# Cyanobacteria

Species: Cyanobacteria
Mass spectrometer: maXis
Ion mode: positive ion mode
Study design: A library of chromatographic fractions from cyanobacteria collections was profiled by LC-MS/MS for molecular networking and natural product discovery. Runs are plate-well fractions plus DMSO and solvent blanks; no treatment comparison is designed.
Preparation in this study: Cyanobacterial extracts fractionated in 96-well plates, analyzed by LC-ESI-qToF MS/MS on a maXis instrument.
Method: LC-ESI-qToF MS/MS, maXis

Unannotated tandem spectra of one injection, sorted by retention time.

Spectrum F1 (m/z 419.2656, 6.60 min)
m/e	int
417.2573	1000
264.1649	881
331.1478	845
342.2084	798
342.2416	762
125.0953	726
104.9957	643
271.8949	643
269.1156	595
334.1849	595
191.0351	583
133.0977	571
161.1301	559
344.2205	559
177.0692	547
338.2373	547
339.1494	535
382.2578	535
161.9269	524
344.1602	524
143.0857	512
227.1230	512
307.1404	512
341.2272	512
387.2486	512
219.1994	500
305.2144	500
375.0309	500

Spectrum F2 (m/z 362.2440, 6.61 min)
m/e	int
360.2422	1000
265.1923	875
301.2139	784
299.2078	682
161.1354	625
201.0896	602
175.0726	591
95.0827	580
286.1938	580
261.0951	534
271.1274	523
302.2175	523
309.1599	523
207.1428	511
225.1326	511
231.0937	511
163.1475	500
169.0989	500
183.1190	500
246.2293	500
163.1170	489
165.1595	489
347.1427	489
181.0857	477
360.2034	477
164.1430	466
258.7622	466
315.2368	466

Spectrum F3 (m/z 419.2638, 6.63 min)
m/e	int
417.3318	1000
264.1697	878
417.2529	710
357.1976	682
318.2101	626
355.2479	589
281.1843	579
343.2141	570
387.2470	533
234.1416	477
189.0842	467
372.1380	458
159.0199	421
107.0842	411
159.1127	411
325.2014	411
341.2163	411
400.2715	411
416.3919	411
97.0609	402
143.0715	402
197.1129	402
408.2120	402
119.0853	392
225.0871	392
228.1802	392
295.0667	392
335.2279	392

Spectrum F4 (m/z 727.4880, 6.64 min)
m/e	int
385.2329	1000
387.2541	860
389.2647	595
362.2220	587
371.1653	545
366.1830	537
368.2405	537
253.0851	512
725.4414	512
482.4891	488
412.7082	455
433.2809	455
235.0622	413
365.1884	413
432.2607	413
342.2468	380
389.2043	380
607.2812	380
708.4395	380
367.2235	372
407.1913	364
560.2541	364
589.2011	364
725.3563	364
386.2357	355
599.2395	355
209.0415	347
382.1957	347

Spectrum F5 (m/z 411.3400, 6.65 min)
m/e	int
393.3099	1000
394.3174	758
269.1875	643
323.2354	623
267.1732	608
409.2885	533
270.1905	497
123.1128	422
169.1004	422
396.3075	392
365.1870	387
209.1163	382
335.1500	362
335.2184	357
409.2322	347
285.1876	342
286.1873	316
241.1991	281
159.1164	271
191.1427	271
173.1347	266
276.1819	266
324.2469	266
125.0956	256
199.1444	251
188.1496	246
271.2249	246
245.2219	241

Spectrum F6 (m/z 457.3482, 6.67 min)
m/e	int
173.0935	1000
191.1057	834
397.2696	524
379.2584	454
175.1084	440
439.3193	369
174.0966	278
192.1075	278
455.2848	233
455.3175	225
327.2355	219
378.2375	217
440.3199	199
454.2583	191
129.0728	185
161.1302	174
247.1316	164
215.1688	158
171.0770	154
454.2887	148
399.2836	138
215.1052	132
213.1262	130
199.1049	128
343.2293	128
362.2385	128
145.0993	126
439.3910	124

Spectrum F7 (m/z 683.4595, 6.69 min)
m/e	int
341.2055	1000
359.2194	808
353.2066	781
351.2492	754
501.3249	685
301.1392	657
635.4308	657
425.3672	644
367.2129	630
139.0811	617
144.0875	617
417.9248	617
478.2100	617
229.0772	603
341.1725	603
404.2049	603
635.1549	603
638.4246	603
666.5845	603
227.9729	589
171.1135	575
282.1611	575
303.1389	575
361.1942	575
364.0314	575
567.2012	575
625.3413	575
662.3159	575

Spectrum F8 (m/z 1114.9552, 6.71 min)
m/e	int
567.9493	1000
569.9457	778
565.9510	417
571.9435	318
531.9722	256
533.9693	203
568.9528	202
570.9507	186
495.9946	146
529.9755	143
493.9993	127
497.9918	88
566.9539	87
572.9450	76
532.9730	68
573.9398	64
535.9666	59
496.9990	43
534.9705	39
495.0020	30

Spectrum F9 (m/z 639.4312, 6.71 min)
m/e	int
570.9472	1000
571.9482	969
569.9378	684
565.9529	654
567.9425	623
493.9923	608
636.3490	492
272.9922	423
194.0954	400
334.2119	400
435.7204	400
337.2352	385
346.2089	385
416.2498	385
279.1466	377
417.1314	377
497.9857	377
488.2993	369
636.4594	361
538.3213	354
340.1832	346
345.2541	346
499.9885	346
532.6561	346
637.2379	346
345.9608	338
435.1556	338
525.3453	338

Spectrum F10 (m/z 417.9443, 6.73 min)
m/e	int
201.9933	1000
203.9908	502
389.9308	332
391.9276	317
166.0164	164
205.9876	146
415.9260	140
202.9964	85
390.9330	79
341.2025	68
168.0128	65
415.2730	63
290.1336	62
130.0404	59
399.3256	59
124.9708	56
122.9731	54
131.0423	54
167.0270	54
387.9355	53
383.2861	51
388.9409	49
247.1235	46
165.0752	41
183.7930	41
285.1303	40
379.0195	39
175.1096	39

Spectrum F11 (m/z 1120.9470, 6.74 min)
m/e	int
569.9468	1000
571.9442	961
567.9498	463
573.9403	360
570.9499	287
533.9692	262
572.9457	230
568.9531	190
495.9943	185
497.9927	176
531.9725	172
535.9676	162
534.9734	101
574.9442	86
575.9385	80
532.9749	75
499.9907	73
565.9493	73
496.9984	70
498.9939	66
537.9625	64
536.9675	54
493.9966	49
529.9756	46
566.9576	39
538.9677	33

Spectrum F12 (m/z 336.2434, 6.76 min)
m/e	int
200.1062	1000
105.0691	876
107.0843	616
205.0823	508
214.1199	456
153.0900	416
308.2332	412
111.0798	348
91.0493	328
122.0639	260
263.0516	256
276.0005	236
112.0358	232
155.0018	224
244.1647	224
216.1422	220
266.2106	212
237.1660	208
334.1859	208
293.0559	204
135.1132	200
242.1513	200
309.9228	200
265.1368	192
232.1667	188
112.0822	184
150.0976	184
167.1411	184

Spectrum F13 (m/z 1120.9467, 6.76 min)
m/e	int
569.9455	1000
571.9428	787
567.9478	497
573.9396	376
570.9482	345
533.9689	244
572.9449	242
497.9908	180
531.9703	175
535.9659	155
495.9967	146
568.9512	134
575.9343	90
532.9741	88
529.9737	86
499.9890	84
534.9738	76
498.9926	72
565.9542	65
496.9954	59
574.9387	57
537.9608	51
536.9674	45
566.9507	44
112.0187	37
493.9951	36
310.9702	33

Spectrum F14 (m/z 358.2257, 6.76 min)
m/e	int
356.2533	1000
191.0655	622
214.1750	473
168.0159	353
201.1261	335
288.0044	335
257.0709	323
267.1337	323
255.2201	317
164.1428	305
167.1391	299
204.1548	281
339.2219	281
137.0927	269
175.1435	263
198.0751	263
287.1775	263
123.1151	257
155.0861	257
329.0103	257
215.1841	251
342.3086	251
356.1616	245
158.0923	239
251.1915	239
283.2011	239
342.2349	239
209.1303	233

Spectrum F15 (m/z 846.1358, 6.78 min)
m/e	int
567.9493	1000
569.9460	711
565.9525	378
495.9939	335
301.1372	264
493.9984	246
531.9722	232
497.9925	203
571.9432	203
568.9531	177
570.9495	125
533.9668	118
529.9733	111
566.9524	102
498.9911	62
496.9929	60
572.9506	56
530.9794	41
532.9761	41
361.0015	40
573.9476	39
495.0012	39
302.1377	34
535.9603	32
499.9875	30

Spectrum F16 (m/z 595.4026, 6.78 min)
m/e	int
318.2079	1000
319.2242	980
467.8727	941
317.2112	842
463.8694	723
301.1392	713
247.9391	674
317.1177	663
480.2939	653
317.9847	565
531.7279	565
337.1872	555
511.1266	545
184.1140	525
509.2650	525
303.1329	505
320.2193	505
331.1620	505
522.4199	505
465.8707	475
548.1832	475
230.1172	456
332.2205	456
358.2324	456
425.1939	456
148.0079	446
128.0735	436
171.1157	436

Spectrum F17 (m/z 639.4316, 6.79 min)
m/e	int
358.2133	1000
359.2156	774
569.9400	727
301.1418	384
361.2281	276
567.9529	276
362.2347	257
381.1725	248
360.2187	244
568.9594	206
302.1466	203
363.2400	197
356.2611	184
362.1974	171
571.9374	171
493.9953	168
496.0303	168
480.2831	159
495.9963	155
252.9866	152
619.3419	146
154.1679	143
180.0959	140
281.1017	140
281.1417	140
325.0295	140
368.7014	136
395.1912	136

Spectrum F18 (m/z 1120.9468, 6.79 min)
m/e	int
569.9448	1000
571.9411	947
573.9398	514
567.9482	495
572.9430	294
533.9679	292
570.9459	282
495.9966	276
531.9702	236
535.9694	233
568.9516	183
497.9901	163
575.9329	155
532.9702	118
574.9368	109
498.9974	102
497.0022	102
534.9658	93
493.9984	85
537.9520	84
566.9623	75
499.9950	73
530.9706	60
438.0496	56
421.9110	55
565.9484	55
502.9875	53
310.9727	51

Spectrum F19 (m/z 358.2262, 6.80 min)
m/e	int
356.2582	1000
338.2438	250
163.1464	149
257.1042	139
256.1666	111
301.1355	103
205.1917	100
192.0765	87
205.1661	84
191.0645	81
286.2613	79
255.1411	78
282.1951	77
135.1151	75
105.0674	74
186.0721	74
204.0005	74
217.1445	74
122.0950	71
191.1067	71
218.2252	69
141.0786	68
148.1123	68
318.1876	66
107.0822	65
166.0509	65
190.0928	65
209.1163	64

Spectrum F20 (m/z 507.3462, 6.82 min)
m/e	int
381.9651	1000
201.9953	875
171.0606	741
383.9658	643
465.3005	643
505.2856	616
168.0368	571
155.0616	536
387.2318	518
415.1176	509
470.2712	509
286.0526	491
199.0318	482
232.0964	446
269.1223	446
458.1676	446
325.9026	438
487.2707	429
109.0977	402
435.2241	402
124.9686	375
204.0984	375
281.1154	375
483.3990	375
313.2224	366
322.9092	366
459.2717	366
465.2628	366

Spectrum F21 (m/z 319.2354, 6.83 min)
m/e	int
317.2056	1000
301.2134	304
182.1238	200
317.0333	196
145.0999	186
250.1835	182
163.0713	175
129.0712	171
171.1155	168
141.0669	164
231.1301	164
239.1907	164
229.1713	161
173.1319	157
271.1931	157
283.2038	157
105.0814	154
121.1019	150
187.1460	150
215.1809	150
241.1865	150
253.1642	150
119.0918	146
179.1092	146
157.0931	143
181.0965	143
205.1173	143
285.2552	143

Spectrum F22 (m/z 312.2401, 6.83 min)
m/e	int
269.1843	1000
281.1321	696
291.1684	658
294.0897	658
197.9438	620
178.1701	608
305.1311	608
277.2129	583
155.0070	557
257.9848	557
296.2527	557
169.0963	532
170.0943	519
194.1149	519
248.9698	519
295.1864	519
197.1465	506
310.2213	494
207.0319	481
233.1194	481
122.1015	456
149.1289	456
184.1142	456
273.9929	456
231.1361	443
276.0625	443
310.1581	443

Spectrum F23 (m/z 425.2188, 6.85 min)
m/e	int
327.1631	1000
329.1675	568
291.1880	429
423.2231	357
387.2508	354
133.1011	339
99.0432	300
262.1656	289
363.1931	286
422.3077	286
233.1552	268
328.1634	261
211.1112	232
423.2831	222
388.2521	211
405.2985	200
408.2877	200
410.2786	200
277.1819	197
237.1822	189
281.0959	189
193.0888	186
289.1381	186
96.0792	179
149.1000	179
161.0951	179
312.1916	179
389.2522	179

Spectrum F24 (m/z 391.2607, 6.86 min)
m/e	int
312.2232	1000
146.0992	859
389.2591	846
129.0692	744
375.2312	718
333.3253	705
96.0499	692
149.1365	692
372.3000	692
183.1221	680
379.2639	654
130.0774	641
215.1444	641
261.8036	615
147.0772	603
249.1964	590
357.1794	590
361.2120	590
361.7266	590
109.0999	577
222.1477	577
368.0722	564
191.1021	551
355.1511	551
95.0829	539
153.1223	539
225.1959	539
309.0730	539

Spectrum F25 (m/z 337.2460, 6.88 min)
m/e	int
177.1244	1000
205.0816	792
319.2257	607
107.0833	507
235.1236	500
335.2503	421
111.0818	400
195.1033	364
294.0561	357
202.1244	343
123.0493	336
200.1127	329
266.1401	329
185.1287	321
111.0021	314
153.0924	314
165.0524	314
207.1325	314
227.1864	314
169.0086	307
178.0748	300
213.1569	300
232.1210	300
167.0349	293
294.2506	293
208.0444	286
309.2412	286
325.9929	286

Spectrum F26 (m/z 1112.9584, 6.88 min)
m/e	int
567.9502	1000
569.9473	884
565.9538	460
531.9730	326
571.9432	284
533.9734	238
568.9509	213
495.9949	182
529.9771	181
570.9471	158
493.9994	149
566.9575	131
534.9780	112
497.9920	101
530.9733	89
310.9754	65
572.9433	59
573.9436	52
532.9763	49
187.9668	48
496.9934	47
498.9920	46
256.1280	45
400.3569	42
460.0319	37
338.2307	36
502.7302	36
1110.5554	35

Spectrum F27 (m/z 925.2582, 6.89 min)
m/e	int
378.2607	1000
567.9502	343
379.2632	263
569.9464	258
377.2286	161
571.9420	142
565.9537	142
385.2312	130
568.9518	120
922.0082	116
535.9703	110
531.9714	94
533.9708	84
494.0013	81
495.9952	81
497.9930	52
570.9493	52
375.2512	51
529.9705	50
923.0178	49
380.2639	46
376.2448	39
566.9584	36
496.9937	33
375.3169	32
498.9894	32
534.9695	31

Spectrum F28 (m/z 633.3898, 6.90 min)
m/e	int
544.3190	1000
545.3279	433
331.2260	241
128.1098	236
165.1647	217
317.2197	217
296.1398	206
435.1670	177
346.1135	175
494.3371	175
389.2154	163
435.2253	161
319.2273	156
565.9482	156
198.1118	142
557.8306	142
391.2411	137
546.3069	125
547.3082	125
621.0976	125
319.2749	123
328.2459	118
580.1294	118
339.1716	116
352.2233	116
279.0702	114
336.1834	114
255.1157	109

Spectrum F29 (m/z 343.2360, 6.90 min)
m/e	int
341.2080	1000
341.1515	839
131.0871	678
141.0668	602
119.0940	517
239.1753	517
180.1095	458
310.2262	458
333.7064	458
187.1079	449
299.8900	449
210.1480	441
131.0665	432
165.1570	424
241.1896	424
301.1736	424
181.1019	415
144.0875	398
327.2315	398
233.1467	390
311.2466	390
328.2495	390
177.0932	381
327.1902	381
202.1722	373
302.1401	373
159.1153	364
272.7523	364

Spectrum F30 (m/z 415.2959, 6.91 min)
m/e	int
413.2662	1000
337.2366	526
203.0958	500
161.1276	474
413.3057	404
337.1482	372
301.1363	365
380.3089	359
149.0998	340
177.1276	340
303.1564	333
283.2151	321
265.0657	314
379.3178	314
143.0834	308
181.1073	301
111.0438	295
205.0036	295
372.6873	295
167.0839	288
319.2291	282
395.2591	282
273.1699	276
396.2965	276
137.0673	269
158.9948	269
205.0805	269
288.2077	269
